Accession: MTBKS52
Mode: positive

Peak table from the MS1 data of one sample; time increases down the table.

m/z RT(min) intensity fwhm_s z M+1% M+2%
260.165 1.97 5.9e1 8 - - -
219.131 1.98 5.4e1 3 - - -
247.128 1.98 4.1e1 3 - - -
121.065 1.98 3.2e1 6 - - -
130.966 2.00 2.2e1 6 - - -
116.072 2.03 4.7e1 5 - - -
258.148 2.03 4.3e1 3 - - -
288.200 2.03 3.0e1 6 - - -
370.175 2.04 2.4e1 3 - - -
385.255 2.04 2.2e1 3 - - -
193.131 2.04 2.1e1 4 - - -
474.215 2.05 3.4e1 3 - - -
260.160 2.09 2.3e1 5 - - -
348.079 2.10 1.8e1 4 - - -
184.063 2.11 3.7e1 4 - - -
241.163 2.13 4.5e1 6 - - -
203.141 2.16 3.2e1 3 - - -
478.116 2.17 3.9e1 5 - - -
123.044 2.17 1.7e1 5 - - -
481.109 2.19 6.0e1 5 - - -
128.954 2.20 3.5e1 20 - - -
574.124 2.20 1.7e1 5 - - -
568.142 2.21 7.3e1 4 1 28 -
141.960 2.21 4.9e1 12 - - -
299.081 2.22 1.9e1 5 - - -
150.056 2.23 2.1e1 3 - - -
186.959 2.23 1.8e1 14 - - -
203.138 2.26 7.6e1 4 - - -
151.103 2.27 2.2e1 5 - - -
351.112 2.28 3.2e1 5 - - -
130.966 2.29 2.9e1 5 - - -
253.117 2.29 2.1e1 3 - - -
347.197 2.31 2.1e1 4 - - -
286.142 2.33 5.1e1 5 - - -
130.969 2.33 4.0e1 19 - - -
283.130 2.33 7.1e1 3 - - -
111.022 2.33 2.0e1 9 - - -
166.090 2.35 1.7e1 2 - - -
215.140 2.37 4.2e1 4 - - -
217.155 2.39 7.2e1 3 - - -
141.959 2.40 4.9e1 10 - - -
102.093 2.41 1.8e1 8 - - -
179.049 2.42 5.5e1 9 - - -
321.096 2.42 3.9e1 4 - - -
169.051 2.44 7.2e1 5 - - -
187.061 2.44 3.7e1 4 - - -
130.967 2.45 3.8e1 9 - - -
390.195 2.45 2.0e1 6 - - -
247.131 2.46 7.5e1 4 - - -
141.961 2.46 4.1e1 3 - - -
215.141 2.46 3.2e1 4 - - -
128.956 2.48 2.9e1 5 - - -
452.171 2.49 4.7e1 8 - - -
116.071 2.49 3.9e1 5 - - -
279.103 2.51 4.2e1 4 - - -
322.216 2.55 3.4e1 3 - - -
107.050 2.55 2.6e1 4 - - -
131.049 2.55 6.6e1 3 - - -
149.064 2.55 3.9e1 5 - - -
111.024 2.57 1.7e1 8 - - -
338.107 2.60 7.0e1 6 - - -
745.374 2.60 6.4e1 7 - - -
375.204 2.60 2.2e1 2 - - -
141.960 2.61 4.9e1 30 - - -
295.134 2.62 4.2e1 2 - - -
128.953 2.62 4.1e1 9 - - -
332.180 2.62 2.5e1 3 - - -
113.965 2.63 5.3e1 41 - - -
370.002 2.65 7.3e1 3 - - -
137.023 2.66 2.2e1 3 - - -
186.966 2.66 1.8e1 5 - - -
186.958 2.70 2.2e1 14 - - -
422.162 2.71 6.9e1 7 - - -
242.103 2.71 5.6e1 4 - - -
319.037 2.71 3.4e1 3 - - -
173.127 2.72 4.4e1 3 - - -
201.123 2.72 3.0e1 3 - - -
286.179 2.72 1.9e1 4 - - -
279.133 2.73 6.1e1 3 - - -
111.024 2.74 2.1e1 4 - - -
132.100 2.74 2.0e1 5 - - -
130.969 2.75 4.8e1 15 - - -
128.955 2.76 3.3e1 4 - - -
177.056 2.76 2.0e1 5 - - -
360.212 2.76 1.9e1 4 - - -
159.029 2.77 6.2e1 3 - - -
422.170 2.77 3.2e1 3 - - -
330.999 2.78 3.5e1 3 - - -
220.054 2.78 2.4e1 3 - - -
158.083 2.78 2.3e1 7 - - -
516.228 2.79 4.2e1 7 - - -
243.139 2.79 3.9e1 4 - - -
259.043 2.84 6.0e1 4 - - -
231.968 2.84 2.1e1 3 - - -
159.028 2.86 4.3e1 5 - - -
132.105 2.86 3.8e1 3 - - -
143.119 2.87 2.1e1 3 - - -
186.955 2.87 2.0e1 11 - - -
235.144 2.89 4.6e1 3 - - -
111.020 2.89 2.1e1 8 - - -
363.163 2.90 3.7e1 3 - - -
335.110 2.93 4.6e1 3 - - -
130.968 2.93 3.8e1 14 - - -
247.130 2.93 3.3e1 3 - - -
319.140 2.93 5.2e1 5 - - -
342.216 2.93 5.2e1 4 - - -
229.149 2.94 3.3e1 7 - - -
314.191 2.94 2.9e1 3 - - -
168.064 2.94 2.5e1 3 - - -
102.093 2.95 1.7e1 14 - - -
332.218 2.97 3.4e1 3 - - -
359.226 2.98 2.9e1 4 - - -
128.954 2.99 3.6e1 16 - - -
130.966 3.00 3.6e1 4 - - -
320.183 3.00 2.3e1 3 - - -
704.183 3.01 1.7e1 2 - - -
146.063 3.02 3.1e1 3 - - -
111.021 3.03 2.1e1 9 - - -
217.073 3.05 4.3e1 3 - - -
131.072 3.05 2.1e1 3 - - -
206.044 3.07 3.7e1 3 - - -
434.171 3.10 2.1e1 4 - - -
116.074 3.11 1.8e1 4 - - -
265.158 3.14 2.1e1 3 - - -
130.968 3.15 3.8e1 9 - - -
116.070 3.15 1.7e1 5 - - -
700.160 3.15 2.8e1 3 - - -
158.963 3.18 7.8e1 72 - - -
159.093 3.20 2.8e1 2 - - -
130.064 3.20 1.8e1 3 - - -
141.960 3.20 4.9e1 10 - - -
190.084 3.20 2.6e1 3 - - -
483.048 3.22 5.2e1 5 1 35 -
787.191 3.23 4.1e1 3 - - -
165.057 3.23 3.4e1 3 - - -
113.062 3.23 2.4e1 3 - - -
267.135 3.24 5.1e1 3 - - -
295.166 3.24 3.3e1 3 - - -
599.172 3.25 4.1e1 3 - - -
342.212 3.29 1.8e1 4 - - -
111.022 3.30 2.7e1 9 - - -
338.091 3.31 7.9e1 4 - - -
259.110 3.32 2.6e1 4 - - -
604.186 3.35 5.1e1 2 1 34 -
227.168 3.35 4.3e1 4 - - -
191.142 3.36 2.8e1 2 - - -
573.253 3.36 2.5e1 4 - - -
405.201 3.37 2.4e1 3 - - -
568.285 3.37 1.9e1 3 - - -
727.196 3.37 1.7e1 3 - - -
145.084 3.37 2.6e1 4 - - -
190.051 3.38 4.9e1 4 - - -
581.146 3.38 2.5e1 6 - - -
158.962 3.39 7.5e1 25 - - -
141.960 3.39 4.1e1 8 - - -
114.090 3.39 2.7e1 3 - - -
525.258 3.39 2.3e1 4 - - -
599.156 3.40 6.2e1 5 - - -
111.020 3.40 2.0e1 5 - - -
551.921 3.41 6.3e1 3 3 87 -
599.164 3.41 6.2e1 4 1 36 -
571.266 3.41 2.0e1 3 - - -
130.968 3.42 4.7e1 26 - - -
147.044 3.42 3.1e1 4 - - -
128.952 3.44 3.9e1 16 - - -
204.127 3.44 1.7e1 2 - - -
111.023 3.45 2.4e1 5 - - -
303.146 3.45 2.3e1 2 - - -
316.222 3.47 4.2e1 3 - - -
259.115 3.48 3.5e1 5 - - -
583.170 3.50 6.5e1 2 - - -
111.018 3.51 2.2e1 7 - - -
433.229 3.52 4.1e1 3 - - -
128.956 3.54 3.4e1 3 - - -
437.181 3.54 3.3e1 5 - - -
127.076 3.55 7.1e1 3 - - -
342.174 3.55 6.0e1 2 - - -
370.206 3.55 4.6e1 3 - - -
111.022 3.56 3.5e1 4 - - -
440.201 3.57 2.0e1 4 - - -
377.172 3.59 1.9e1 4 - - -
608.109 3.60 8.5e1 3 1 40 -
581.499 3.60 2.1e1 3 - - -
1214.206 3.61 7.4e1 3 1 110 -
564.137 3.61 5.4e1 4 - - -
681.082 3.61 3.7e1 4 - - -
693.087 3.62 4.5e1 3 - - -
597.148 3.62 4.1e1 4 1 38 -
318.034 3.62 1.7e1 3 - - -
439.189 3.63 4.7e1 3 - - -
130.159 3.63 2.2e1 5 - - -
501.127 3.64 2.9e1 2 - - -
113.964 3.64 4.7e1 9 - - -
128.953 3.64 3.7e1 12 - - -
727.207 3.66 8.0e1 2 - - -
209.153 3.68 5.1e1 3 - - -
565.149 3.68 2.7e1 7 - - -
111.020 3.69 2.4e1 12 - - -
147.042 3.70 2.8e1 3 - - -
221.079 3.70 2.1e1 4 - - -
